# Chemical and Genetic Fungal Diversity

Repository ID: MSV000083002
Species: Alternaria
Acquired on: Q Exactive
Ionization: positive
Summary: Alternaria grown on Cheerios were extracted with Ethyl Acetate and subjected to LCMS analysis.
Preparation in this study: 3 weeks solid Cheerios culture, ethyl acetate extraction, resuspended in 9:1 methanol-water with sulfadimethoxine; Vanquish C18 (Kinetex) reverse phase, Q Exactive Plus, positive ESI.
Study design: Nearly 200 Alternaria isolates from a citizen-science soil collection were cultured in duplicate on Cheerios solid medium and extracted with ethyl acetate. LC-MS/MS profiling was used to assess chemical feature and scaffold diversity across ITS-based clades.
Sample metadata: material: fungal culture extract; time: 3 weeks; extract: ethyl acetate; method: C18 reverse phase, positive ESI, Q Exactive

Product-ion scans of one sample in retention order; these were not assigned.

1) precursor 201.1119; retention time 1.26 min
mid-size peaks, 5-20%: m/z 97.065,102.091,149.985
big peaks, 20-100%: m/z 79.054,81.070,93.070,95.085,109.101,113.060,119.085,121.101,123.080,131.974,137.096,139.075,141.091,147.080,155.096,165.091,177.980,183.102,201.110

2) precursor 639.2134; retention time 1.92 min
mid-size peaks, 5-20%: m/z 62.982,87.977,179.044,195.039,197.055,210.050,222.049
big peaks, 20-100%: m/z 192.003,221.042,239.052,240.060,252.060,342.091

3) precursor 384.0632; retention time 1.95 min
mid-size peaks, 5-20%: m/z 194.974,208.989,232.005,251.001,252.031,262.016,275.996,278.011,290.009,315.042,338.031,361.047
big peaks, 20-100%: m/z 223.005,234.020,241.016,246.021,264.031,274.015,292.026,302.010,320.021,343.037

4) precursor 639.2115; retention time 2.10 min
small peaks, 0-5%: m/z 135.003,193.006,199.060,237.037,238.044,270.071
mid-size peaks, 5-20%: m/z 87.977,179.044,195.039,210.050,222.049,253.063
big peaks, 20-100%: m/z 62.982,192.003,197.055,221.042,239.052,240.060,252.060,342.091

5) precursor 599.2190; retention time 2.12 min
small peaks, 0-5%: m/z 211.073,229.079,253.071,255.081
mid-size peaks, 5-20%: m/z 161.057,270.073
big peaks, 20-100%: m/z 199.036,213.052,228.075,254.079,271.081,272.088,302.099,320.110

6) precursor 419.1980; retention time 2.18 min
small peaks, 0-5%: m/z 161.054,193.081
mid-size peaks, 5-20%: m/z 237.107,250.110,419.199
big peaks, 20-100%: m/z 205.080,249.107

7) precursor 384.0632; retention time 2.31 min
mid-size peaks, 5-20%: m/z 194.974,208.989,232.005,247.999,275.996,278.011,290.010,334.000,361.047
big peaks, 20-100%: m/z 223.005,234.020,241.016,246.021,262.015,264.031,274.016,292.026,302.010,315.042,320.021,338.031,343.036

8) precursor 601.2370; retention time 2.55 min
small peaks, 0-5%: m/z 184.169,216.123,302.099
mid-size peaks, 5-20%: m/z 173.044,255.086,256.094,271.081,272.089,304.114,323.128
big peaks, 20-100%: m/z 201.076,273.097,274.104,322.125

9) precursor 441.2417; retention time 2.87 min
small peaks, 0-5%: m/z 193.083,196.102,213.109,239.125,241.140
mid-size peaks, 5-20%: m/z 139.073,141.088,151.072,163.072,177.088,207.099,215.125,225.109,227.125,333.164,409.216
big peaks, 20-100%: m/z 153.088,165.088,181.083,183.099,195.099,345.163

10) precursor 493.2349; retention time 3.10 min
small peaks, 0-5%: m/z 432.202,493.238
mid-size peaks, 5-20%: m/z 173.054,205.081,217.081,237.107,250.109,261.107,279.117,281.133,293.133,399.172,463.224
big peaks, 20-100%: m/z 249.107,431.198

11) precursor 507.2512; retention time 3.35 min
small peaks, 0-5%: m/z 250.109,261.107,294.080,443.188,475.226
mid-size peaks, 5-20%: m/z 139.073,151.072,165.088,195.099,205.081,226.107,237.106,294.135,442.183
big peaks, 20-100%: m/z 249.107,281.133,293.133,507.251

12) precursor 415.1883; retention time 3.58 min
small peaks, 0-5%: m/z 58.065,312.169,368.171
mid-size peaks, 5-20%: m/z 136.039,261.107,292.120
big peaks, 20-100%: m/z 291.117,353.154,367.169

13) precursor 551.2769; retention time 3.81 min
mid-size peaks, 5-20%: m/z 205.081,237.107,338.161,369.185
big peaks, 20-100%: m/z 249.107,293.133,325.159,337.159,551.277

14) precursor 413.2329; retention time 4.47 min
big peaks, 20-100%: m/z 85.028,107.085,109.065,119.085,135.080,151.075,159.117,171.116,173.096,175.111,177.091,177.127,203.107,225.127,243.138,291.174,309.184,319.169,337.181,355.189,377.210,395.222

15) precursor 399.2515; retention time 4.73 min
big peaks, 20-100%: m/z 81.070,83.049,91.054,93.070,95.085,107.085,109.065,119.085,121.101,132.081,133.101,146.060,157.101,171.116,201.127,211.148,229.158,293.111,324.121,381.141,381.244,399.257

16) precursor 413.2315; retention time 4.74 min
big peaks, 20-100%: m/z 93.070,107.085,109.065,135.080,157.101,159.117,167.070,171.117,173.096,175.111,177.127,223.148,225.127,243.138,253.195,291.174,309.185,337.179,355.189,377.211,395.222,413.235

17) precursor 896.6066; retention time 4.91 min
small peaks, 0-5%: m/z 95.085,333.282
mid-size peaks, 5-20%: m/z 74.024,315.272
big peaks, 20-100%: m/z 250.252,268.263,296.258,314.268,332.279

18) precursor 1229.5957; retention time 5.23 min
mid-size peaks, 5-20%: m/z 331.123,337.140,426.196,626.243
big peaks, 20-100%: m/z 425.193

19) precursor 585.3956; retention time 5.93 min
small peaks, 0-5%: m/z 239.161,330.169,370.227
big peaks, 20-100%: m/z 369.224,585.396

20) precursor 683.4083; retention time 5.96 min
small peaks, 0-5%: m/z 250.252
mid-size peaks, 5-20%: m/z 262.253,280.263,308.258,327.271,386.289
big peaks, 20-100%: m/z 88.039,326.268

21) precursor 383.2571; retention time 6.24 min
big peaks, 20-100%: m/z 93.070,95.085,107.085,109.101,119.085,121.101,133.101,135.080,145.101,157.101,159.117,161.132,171.116,173.132,183.116,185.132,191.106,211.148,213.163,337.252,365.247,383.255

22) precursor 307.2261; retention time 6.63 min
mid-size peaks, 5-20%: m/z 55.054,67.054,69.070,79.054,81.033,83.049,83.085,91.054,93.070,95.085,105.070,107.085,119.085,121.101,147.117,275.200
big peaks, 20-100%: m/z 81.070,95.049,109.065,137.060,165.127,307.228

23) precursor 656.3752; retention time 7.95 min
small peaks, 0-5%: m/z 89.059,95.085,109.101,161.057,343.126
mid-size peaks, 5-20%: m/z 213.052,270.073,378.269
big peaks, 20-100%: m/z 199.036,228.075,254.078,271.081,272.088,302.099,377.265

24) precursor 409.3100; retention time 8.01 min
mid-size peaks, 5-20%: m/z 57.070,71.049,81.070,89.060,95.085,107.085,109.101,123.117,125.132,135.116,154.050,187.112,211.115,265.158,267.174,285.183,391.298
big peaks, 20-100%: m/z 69.070,83.085,171.080,173.096,409.306

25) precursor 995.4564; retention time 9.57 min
small peaks, 0-5%: m/z 650.281
mid-size peaks, 5-20%: m/z 609.255
big peaks, 20-100%: m/z 608.253,649.278

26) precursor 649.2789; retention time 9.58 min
mid-size peaks, 5-20%: m/z 609.255
big peaks, 20-100%: m/z 608.253,649.279

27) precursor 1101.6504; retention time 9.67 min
small peaks, 0-5%: m/z 81.069,85.027,91.038,97.027,127.039,313.273,365.105,497.307,521.307,525.142,527.157,659.361,683.357,777.545,822.413,846.414
mid-size peaks, 5-20%: m/z 347.094,509.147,567.188,821.411
big peaks, 20-100%: m/z 845.410,1101.652

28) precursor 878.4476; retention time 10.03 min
small peaks, 0-5%: m/z 67.054,81.070,95.085
mid-size peaks, 5-20%: m/z 580.302
big peaks, 20-100%: m/z 579.299,878.447

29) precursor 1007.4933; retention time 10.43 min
mid-size peaks, 5-20%: m/z 650.282
big peaks, 20-100%: m/z 608.253,609.255,649.279

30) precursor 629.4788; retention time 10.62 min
small peaks, 0-5%: m/z 57.070,177.088,306.125
mid-size peaks, 5-20%: m/z 362.187,419.253,475.316,531.378,587.441
big peaks, 20-100%: m/z 418.250,474.312,530.375,586.437

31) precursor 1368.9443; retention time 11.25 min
small peaks, 0-5%: m/z 327.076,440.206
mid-size peaks, 5-20%: m/z 383.140,496.268,552.331,608.393,664.455
big peaks, 20-100%: m/z 439.202,495.265,551.328,607.390,663.452

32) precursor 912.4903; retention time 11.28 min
mid-size peaks, 5-20%: m/z 70.005,408.125,412.281,413.160,440.188,453.186,465.131,483.207,485.216,609.293,697.314,769.388,869.466
big peaks, 20-100%: m/z 410.140,412.156,430.166,484.213,501.214,502.224,525.240,841.438,912.495

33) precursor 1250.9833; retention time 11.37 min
small peaks, 0-5%: m/z 325.293,327.077,440.205,588.532,608.394,664.454
mid-size peaks, 5-20%: m/z 307.284,326.305,383.140,496.268,552.331
big peaks, 20-100%: m/z 306.278,308.294,324.289,439.202,495.265,551.328,607.390,663.452

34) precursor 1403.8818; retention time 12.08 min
small peaks, 0-5%: m/z 335.257,337.272,339.288,347.094,365.105,461.203,519.291,521.308,525.142,527.161,567.188,683.359,799.529,844.400,846.412,1079.766,1124.635
mid-size peaks, 5-20%: m/z 509.147,843.394,845.410,1123.635
big peaks, 20-100%: m/z 1403.881

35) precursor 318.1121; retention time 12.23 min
small peaks, 0-5%: m/z 198.854,226.849,229.075,236.057,271.048,294.875
mid-size peaks, 5-20%: m/z 244.859,253.038,254.069,254.844,271.858,273.084,277.086,277.860,295.870,313.107,318.114
big peaks, 20-100%: m/z 272.080,272.855,290.091,295.096

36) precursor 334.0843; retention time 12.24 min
small peaks, 0-5%: m/z 269.010,287.056
mid-size peaks, 5-20%: m/z 158.974,176.984,252.030,271.045,289.055,294.061
big peaks, 20-100%: m/z 270.042,288.052,293.058,311.068,334.084

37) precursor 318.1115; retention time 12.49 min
small peaks, 0-5%: m/z 214.895,226.849,235.869,248.879,267.896,271.858,273.082,278.049
mid-size peaks, 5-20%: m/z 197.890,198.854,215.901,254.069,276.897,277.858,295.096,295.865
big peaks, 20-100%: m/z 244.860,253.880,254.844,272.080,272.854,290.091
